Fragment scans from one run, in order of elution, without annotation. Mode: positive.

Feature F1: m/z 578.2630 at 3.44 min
| m/z | rel. int. |
|---|---|
| 119.0455 | 3 |
| 248.1054 | 19 |
| 335.1365 | 22 |
| 341.1308 | 2 |
| 413.1844 | 26 |
| 578.2639 | 100 |

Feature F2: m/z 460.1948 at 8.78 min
| m/z | rel. int. |
|---|---|
| 63.0595 | 2 |
| 120.1357 | 3 |
| 129.8922 | 3 |
| 144.1045 | 3 |
| 292.0299 | 3 |
| 337.1146 | 12 |
| 355.1263 | 4 |
| 373.1360 | 30 |
| 378.1392 | 3 |
| 391.1472 | 100 |
| 391.1985 | 5 |
| 396.1548 | 10 |
| 409.1608 | 15 |
| 414.1628 | 21 |

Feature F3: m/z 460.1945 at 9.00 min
| m/z | rel. int. |
|---|---|
| 102.9772 | 1 |
| 175.1111 | 1 |
| 249.7874 | 1 |
| 258.9967 | 2 |
| 277.0081 | 3 |
| 337.1129 | 8 |
| 339.2024 | 1 |
| 355.1270 | 2 |
| 373.1351 | 14 |
| 376.7992 | 1 |
| 378.1433 | 2 |
| 391.1472 | 100 |
| 396.1522 | 10 |
| 405.1304 | 1 |
| 409.1582 | 14 |
| 414.1634 | 31 |
| 419.1705 | 2 |
| 432.1777 | 2 |
| 437.1789 | 5 |

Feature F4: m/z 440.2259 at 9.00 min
| m/z | rel. int. |
|---|---|
| 56.9654 | 76 |
| 80.9664 | 6 |
| 80.9725 | 9 |
| 80.9767 | 5 |
| 80.9813 | 4 |
| 96.0097 | 4 |
| 100.8506 | 4 |
| 269.1794 | 7 |
| 317.1495 | 10 |
| 335.1568 | 27 |
| 353.1685 | 100 |
| 358.1733 | 6 |
| 371.1778 | 10 |
| 376.1849 | 19 |

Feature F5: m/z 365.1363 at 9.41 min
| m/z | rel. int. |
|---|---|
| 57.0707 | 11 |
| 133.0550 | 9 |
| 134.0166 | 11 |
| 347.2616 | 34 |
| 365.1371 | 100 |

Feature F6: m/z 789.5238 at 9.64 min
| m/z | rel. int. |
|---|---|
| 70.0656 | 14 |
| 316.2257 | 4 |
| 334.2361 | 11 |
| 406.2575 | 100 |

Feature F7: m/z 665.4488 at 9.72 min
| m/z | rel. int. |
|---|---|
| 106.9536 | 2 |
| 124.9377 | 20 |
| 133.0692 | 2 |
| 142.9487 | 8 |
| 255.0736 | 13 |
| 338.1949 | 2 |
| 343.2222 | 10 |
| 367.1985 | 100 |
| 508.8761 | 2 |
| 643.5984 | 2 |

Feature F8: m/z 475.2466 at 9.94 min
| m/z | rel. int. |
|---|---|
| 51.0340 | 6 |
| 51.0732 | 6 |
| 55.9499 | 5 |
| 57.0706 | 14 |
| 59.9294 | 6 |
| 251.0466 | 53 |
| 307.1115 | 27 |
| 363.1736 | 43 |
| 395.2967 | 9 |
| 411.2865 | 7 |
| 419.2355 | 11 |
| 475.2485 | 100 |

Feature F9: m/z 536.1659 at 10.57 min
| m/z | rel. int. |
|---|---|
| 73.0472 | 5 |
| 91.0576 | 37 |
| 149.0456 | 17 |
| 167.0560 | 44 |
| 225.0448 | 8 |
| 239.0968 | 11 |
| 281.0534 | 13 |
| 283.0320 | 12 |
| 299.0624 | 100 |
| 344.9762 | 9 |
| 359.0309 | 11 |
| 415.0406 | 7 |
| 447.1090 | 4 |

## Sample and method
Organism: Cyanobacteria
Instrument: Q Exactive
This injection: method: Q Exactive positive, data-dependent top 10
Project: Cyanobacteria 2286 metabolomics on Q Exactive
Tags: Cyanobacteria
Accession: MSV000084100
